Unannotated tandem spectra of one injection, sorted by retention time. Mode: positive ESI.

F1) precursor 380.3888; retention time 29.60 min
135.002  5 / 184.169  5 / 198.023  5 / 206.991  7 / 226.260  3 / 240.181  4 / 249.213  3 / 255.220  5 / 259.216  3 / 261.133  5 / 267.227  5 / 268.274  7 / 278.218  4 / 282.262  17 / 291.194  5 / 296.234  17 / 309.198  10 / 317.390  18 / 322.373  4 / 324.286  27 / 325.242  7 / 327.360  5 / 333.347  6 / 335.255  3 / 336.312  3 / 337.259  5 / 338.380  46 / 344.262  8 / 345.398  38 / 348.110  4 / 349.023  4 / 352.369  5 / 362.335  100 / 363.272  95

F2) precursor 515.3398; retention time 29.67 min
128.952  8 / 231.198  5 / 235.292  5 / 244.244  6 / 395.348  11 / 403.203  14 / 431.392  5 / 441.254  30 / 459.266  100 / 481.472  6

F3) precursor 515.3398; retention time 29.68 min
191.178  6 / 395.446  6 / 413.449  3 / 415.453  4 / 427.380  5 / 430.309  5 / 441.341  20 / 455.176  3 / 457.498  4 / 459.316  100 / 469.525  3 / 470.288  3 / 471.229  5 / 472.380  6 / 483.572  4 / 497.478  24 / 498.507  6 / 502.679  5

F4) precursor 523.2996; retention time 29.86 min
116.934  15 / 193.081  11 / 221.041  11 / 297.148  3 / 309.123  9 / 325.134  46 / 401.143  100 / 445.293  4 / 505.262  8

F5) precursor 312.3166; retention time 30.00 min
276.311  3 / 277.268  50 / 294.314  10 / 295.279  100

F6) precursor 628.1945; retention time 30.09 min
175.184  5 / 206.964  10 / 223.067  29 / 270.206  5 / 287.225  4 / 291.281  12 / 297.068  16 / 318.331  5 / 342.358  11 / 355.100  16 / 371.114  100 / 373.259  9 / 385.942  5 / 389.207  13 / 439.690  4 / 445.185  41 / 478.577  4 / 488.190  10 / 515.810  9 / 516.453  10 / 528.516  5 / 529.438  5 / 540.466  7 / 543.263  5 / 555.380  9 / 568.470  20 / 577.447  4 / 582.538  5 / 584.013  7 / 592.429  13 / 593.228  44 / 597.887  6 / 609.774  22 / 610.727  58 / 611.502  41 / 619.517  7

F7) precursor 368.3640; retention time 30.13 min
266.302  4 / 281.187  3 / 284.320  4 / 287.089  4 / 295.363  5 / 326.404  4 / 327.138  4 / 340.395  100 / 341.329  4 / 350.366  40 / 351.377  12

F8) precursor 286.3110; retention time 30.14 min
268.300  4 / 286.310  100

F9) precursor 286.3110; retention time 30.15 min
105.116  1 / 177.094  2 / 258.152  1 / 268.314  11 / 269.244  4 / 286.315  100

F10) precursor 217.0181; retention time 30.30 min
111.128  12 / 114.006  9 / 117.093  3 / 121.070  8 / 129.080  4 / 130.034  10 / 135.124  8 / 147.134  5 / 149.058  5 / 155.057  100 / 157.035  61 / 158.015  12 / 173.051  91 / 175.079  25 / 193.950  6 / 199.159  87 / 200.175  4

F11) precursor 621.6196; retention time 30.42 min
310.253  49 / 311.282  100 / 312.292  56 / 603.504  5 / 604.434  3

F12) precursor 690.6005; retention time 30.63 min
184.079  24 / 191.010  9 / 195.081  10 / 330.342  27 / 331.299  17 / 332.253  23 / 349.211  16 / 361.343  10 / 381.235  22 / 382.381  15 / 384.382  15 / 406.279  26 / 407.406  15 / 413.284  10 / 472.308  15 / 533.493  11 / 547.656  10 / 579.525  15 / 602.756  11 / 603.521  12 / 615.619  13 / 616.556  23 / 628.585  11 / 630.515  71 / 631.503  16 / 632.377  11 / 634.630  31 / 637.414  10 / 645.796  15 / 647.870  17 / 657.551  10 / 672.615  38 / 673.588  100 / 674.565  11 / 675.461  12 / 681.482  12

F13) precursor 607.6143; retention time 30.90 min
184.108  4 / 298.318  78 / 298.937  5 / 310.345  52 / 323.249  100 / 324.358  3 / 341.191  7 / 413.383  4 / 547.527  5 / 549.456  7 / 551.495  11 / 589.558  10 / 590.789  6

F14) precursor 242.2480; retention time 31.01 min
95.030  1 / 109.114  2 / 122.105  1 / 128.028  3 / 130.020  1 / 137.146  3 / 138.040  1 / 138.935  1 / 159.140  1 / 168.959  1 / 172.207  2 / 182.172  2 / 184.147  2 / 196.159  1 / 197.088  2 / 200.200  4 / 201.201  4 / 202.019  2 / 206.263  2 / 207.147  2 / 209.174  1 / 211.118  1 / 213.928  1 / 224.165  11 / 225.274  19 / 226.101  2 / 242.252  100

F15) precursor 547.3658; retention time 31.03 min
193.080  6 / 221.195  3 / 231.174  3 / 263.321  5 / 264.005  4 / 269.103  3 / 305.337  6 / 309.254  7 / 338.348  5 / 367.434  3 / 375.385  8 / 384.832  6 / 397.430  4 / 429.264  3 / 443.401  14 / 446.259  5 / 459.277  4 / 463.259  5 / 465.336  4 / 473.374  7 / 483.443  7 / 487.325  33 / 488.367  13 / 501.449  3 / 503.526  9 / 504.409  4 / 505.263  3 / 515.325  4 / 517.801  12 / 525.350  7 / 529.594  100 / 530.526  50 / 538.200  9 / 538.975  17

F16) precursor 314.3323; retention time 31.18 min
85.049  1 / 117.098  1 / 138.086  1 / 163.140  1 / 168.149  1 / 186.121  2 / 203.225  1 / 218.149  1 / 224.221  1 / 226.058  1 / 233.144  1 / 252.280  1 / 254.257  1 / 255.221  1 / 256.040  2 / 258.269  1 / 272.251  1 / 273.158  2 / 274.048  1 / 278.309  2 / 279.764  1 / 296.294  17 / 297.255  15 / 298.364  1 / 314.333  100

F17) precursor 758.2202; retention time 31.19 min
134.063  3 / 147.066  10 / 149.045  38 / 184.074  100 / 207.033  5 / 217.754  3 / 221.084  32 / 225.043  18 / 239.097  9 / 260.096  3 / 281.052  69 / 285.011  10 / 299.062  53 / 326.966  6 / 341.018  52 / 344.977  10 / 355.071  35 / 359.029  37 / 415.037  44 / 429.089  11 / 475.004  6 / 520.431  3 / 675.932  3

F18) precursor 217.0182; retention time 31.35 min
59.072  4 / 109.037  5 / 110.994  5 / 114.004  4 / 114.961  5 / 129.028  8 / 133.036  7 / 135.111  5 / 147.134  11 / 155.032  84 / 157.038  44 / 157.821  4 / 161.118  10 / 170.998  4 / 173.060  60 / 175.124  11 / 181.021  4 / 199.118  100 / 215.100  6

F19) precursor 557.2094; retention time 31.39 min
183.063  12 / 340.051  9 / 538.413  6 / 540.088  100

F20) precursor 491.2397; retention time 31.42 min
169.026  6 / 184.986  4 / 206.977  4 / 208.984  4 / 223.978  10 / 224.979  100 / 378.191  6 / 379.193  7 / 487.209  10 / 489.224  38 / 491.240  56

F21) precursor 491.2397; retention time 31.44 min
164.934  4 / 168.921  8 / 185.091  4 / 195.078  6 / 206.987  26 / 263.248  5 / 305.194  4 / 329.263  5 / 350.803  4 / 353.277  5 / 371.710  3 / 375.439  3 / 379.371  6 / 401.466  3 / 403.326  6 / 407.248  5 / 429.472  4 / 431.303  15 / 434.424  33 / 435.295  100 / 445.429  3 / 447.505  4 / 449.515  3 / 456.466  4 / 472.420  3 / 473.452  62 / 474.389  8 / 483.318  6 / 488.255  5 / 489.354  56

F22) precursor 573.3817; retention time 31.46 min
177.172  4 / 195.045  4 / 207.017  5 / 237.167  3 / 253.287  3 / 264.249  5 / 283.041  4 / 291.237  8 / 293.248  4 / 294.300  4 / 302.265  4 / 315.375  4 / 323.277  4 / 341.107  3 / 357.296  6 / 377.163  3 / 407.387  5 / 444.426  4 / 451.452  4 / 452.555  8 / 471.448  3 / 473.551  4 / 474.378  8 / 485.407  10 / 488.342  4 / 492.591  5 / 510.449  5 / 513.326  21 / 514.222  9 / 515.364  38 / 527.901  4 / 537.414  5 / 551.922  5 / 555.401  100 / 556.428  31 / 564.517  9

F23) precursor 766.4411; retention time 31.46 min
90.904  5 / 146.982  10 / 152.007  51 / 176.207  4 / 177.169  4 / 184.074  39 / 201.089  11 / 219.174  48 / 241.156  17 / 294.026  4 / 330.106  58 / 341.217  4 / 370.174  37 / 475.685  4 / 479.251  3 / 548.273  40 / 766.440  100

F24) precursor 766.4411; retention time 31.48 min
184.063  10 / 219.138  3 / 241.093  3 / 265.301  5 / 291.265  4 / 330.200  28 / 370.280  12 / 371.306  5 / 456.394  4 / 482.348  7 / 516.711  4 / 532.453  3 / 544.444  5 / 547.640  6 / 548.404  100 / 549.378  28 / 588.462  10 / 589.555  6 / 624.081  5 / 625.778  9 / 643.698  5 / 665.667  3 / 666.394  6 / 668.553  10 / 690.653  4 / 706.953  14 / 707.642  70 / 709.396  7 / 710.472  5 / 722.628  5 / 730.655  7 / 747.796  9 / 748.687  18 / 749.618  19

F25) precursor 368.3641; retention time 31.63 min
297.329  15 / 309.350  16 / 310.288  7 / 315.247  6 / 323.350  8 / 326.243  4 / 337.244  16 / 340.387  13 / 350.319  100 / 351.250  18 / 368.361  43

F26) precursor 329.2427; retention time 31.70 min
80.932  4 / 137.003  5 / 149.060  9 / 165.187  4 / 171.091  4 / 175.047  8 / 181.188  5 / 187.187  4 / 189.150  5 / 194.069  4 / 197.166  6 / 203.247  4 / 215.159  4 / 217.095  6 / 233.105  5 / 245.140  11 / 251.077  40 / 252.113  9 / 252.975  100 / 255.185  18 / 257.157  5 / 259.191  5 / 267.031  9 / 268.225  4 / 269.103  21 / 271.241  13 / 273.140  14 / 276.168  8 / 293.285  4 / 301.319  11 / 312.341  13

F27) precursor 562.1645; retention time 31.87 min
195.199  6 / 224.108  7 / 266.884  6 / 281.277  5 / 325.329  6 / 334.311  22 / 347.285  6 / 351.340  14 / 361.361  8 / 389.335  9 / 420.352  6 / 421.411  16 / 443.305  6 / 460.699  6 / 461.449  19 / 469.146  9 / 470.501  8 / 477.292  17 / 479.186  9 / 501.672  15 / 502.488  30 / 503.425  12 / 504.414  24 / 505.357  19 / 516.396  26 / 517.383  76 / 520.462  6 / 525.372  12 / 526.756  6 / 531.559  9 / 541.526  7 / 543.623  55 / 544.553  100 / 545.384  33 / 553.921  10 / 554.524  10

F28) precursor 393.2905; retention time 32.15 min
71.031  15 / 113.043  35 / 114.096  15 / 123.055  4 / 137.065  4 / 148.923  71 / 149.945  70 / 151.012  49 / 165.087  3 / 167.032  12 / 168.063  16 / 169.026  10 / 191.148  4 / 261.137  9 / 262.146  11 / 263.171  22 / 267.314  3 / 279.173  24 / 280.132  60 / 281.120  100 / 291.148  4 / 295.246  3 / 309.147  5 / 327.383  6 / 332.092  4 / 333.280  5 / 337.267  8 / 349.139  3 / 375.337  42 / 376.339  31 / 384.270  5

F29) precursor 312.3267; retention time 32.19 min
83.038  4 / 95.123  5 / 97.093  4 / 109.106  6 / 123.100  3 / 138.083  4 / 220.275  5 / 222.276  7 / 238.240  6 / 239.258  21 / 240.222  100 / 253.072  4 / 256.313  12 / 258.253  31 / 277.306  8 / 294.332  11 / 295.365  19

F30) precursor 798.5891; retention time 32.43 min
183.993  9 / 199.059  7 / 235.004  6 / 407.365  18 / 409.385  8 / 414.332  7 / 460.259  14 / 515.507  9 / 538.417  7 / 560.530  6 / 591.576  24 / 592.670  10 / 599.218  7 / 612.502  6 / 639.548  7 / 643.525  17 / 648.780  6 / 657.710  20 / 674.479  9 / 685.543  6 / 700.567  17 / 713.087  46 / 716.277  9 / 722.097  6 / 726.382  11 / 727.784  24 / 737.200  38 / 738.141  13 / 739.491  25 / 740.668  17 / 741.527  12 / 744.529  6 / 755.520  13 / 762.663  7 / 768.354  20 / 780.641  100

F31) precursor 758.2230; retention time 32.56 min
147.065  14 / 149.045  38 / 167.055  6 / 184.073  100 / 207.033  5 / 219.173  4 / 221.084  35 / 225.044  17 / 239.095  10 / 281.052  62 / 285.010  7 / 299.062  48 / 326.965  6 / 341.018  44 / 344.978  10 / 355.070  25 / 359.028  38 / 415.037  35 / 425.000  3 / 429.088  11 / 441.337  3 / 475.001  3

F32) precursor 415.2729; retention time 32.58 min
171.005  3 / 172.008  2 / 189.016  6 / 190.019  5 / 191.021  1 / 301.141  15 / 302.144  39 / 303.147  17 / 415.272  100

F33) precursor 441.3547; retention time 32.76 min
269.284  3 / 287.162  3 / 369.446  3 / 381.066  3 / 383.269  4 / 385.323  20 / 406.388  3 / 423.370  100 / 424.485  3

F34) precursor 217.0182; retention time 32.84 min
99.031  4 / 111.091  9 / 122.976  4 / 129.060  9 / 155.071  58 / 157.003  74 / 158.003  7 / 159.183  4 / 161.166  15 / 173.072  100 / 188.946  3 / 199.127  83 / 200.219  11

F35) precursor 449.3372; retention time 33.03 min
151.074  5 / 193.037  4 / 263.268  5 / 291.180  3 / 327.207  3 / 337.248  3 / 338.210  3 / 352.250  3 / 363.804  3 / 365.066  5 / 376.319  4 / 389.351  22 / 391.374  11 / 393.214  8 / 396.211  3 / 413.451  14 / 417.281  4 / 431.449  87 / 432.388  11 / 449.341  100

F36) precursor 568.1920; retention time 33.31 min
371.085  38 / 507.408  13 / 508.408  7 / 519.119  100 / 533.401  3 / 549.298  3 / 550.621  15 / 551.427  7

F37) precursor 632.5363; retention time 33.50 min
184.116  3 / 364.392  3 / 476.489  9 / 477.532  16 / 518.494  13 / 519.547  60 / 520.504  100 / 521.392  4 / 546.721  3 / 560.564  6 / 573.268  3 / 574.518  4 / 575.739  4 / 614.582  4 / 615.492  9 / 616.533  3 / 617.843  3

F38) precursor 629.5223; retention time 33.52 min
363.273  1 / 431.337  18 / 461.337  2 / 475.400  8 / 487.399  3 / 500.411  1 / 517.398  36 / 543.461  11 / 556.469  1 / 557.471  1 / 614.497  2 / 629.522  100

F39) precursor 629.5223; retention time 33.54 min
363.352  3 / 364.305  3 / 431.348  10 / 461.342  3 / 475.448  15 / 476.507  15 / 487.521  4 / 517.422  58 / 518.443  100 / 543.477  10

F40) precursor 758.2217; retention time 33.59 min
147.066  6 / 149.045  27 / 184.074  100 / 207.034  4 / 221.085  29 / 225.043  14 / 239.095  8 / 281.052  72 / 285.009  4 / 295.103  3 / 299.062  54 / 326.964  4 / 341.018  42 / 344.978  7 / 355.070  39 / 359.029  32 / 400.982  3 / 415.037  49 / 429.090  24 / 475.008  6 / 503.108  10 / 562.251  3 / 693.378  4

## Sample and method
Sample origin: Homo sapiens
MS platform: LTQ Orbitrap Velos
Time: 12 hours
Treatment: icMERS-CoV infection
Material: Calu-3 2B4 cells
Method: lipidomics, positive mode
Project: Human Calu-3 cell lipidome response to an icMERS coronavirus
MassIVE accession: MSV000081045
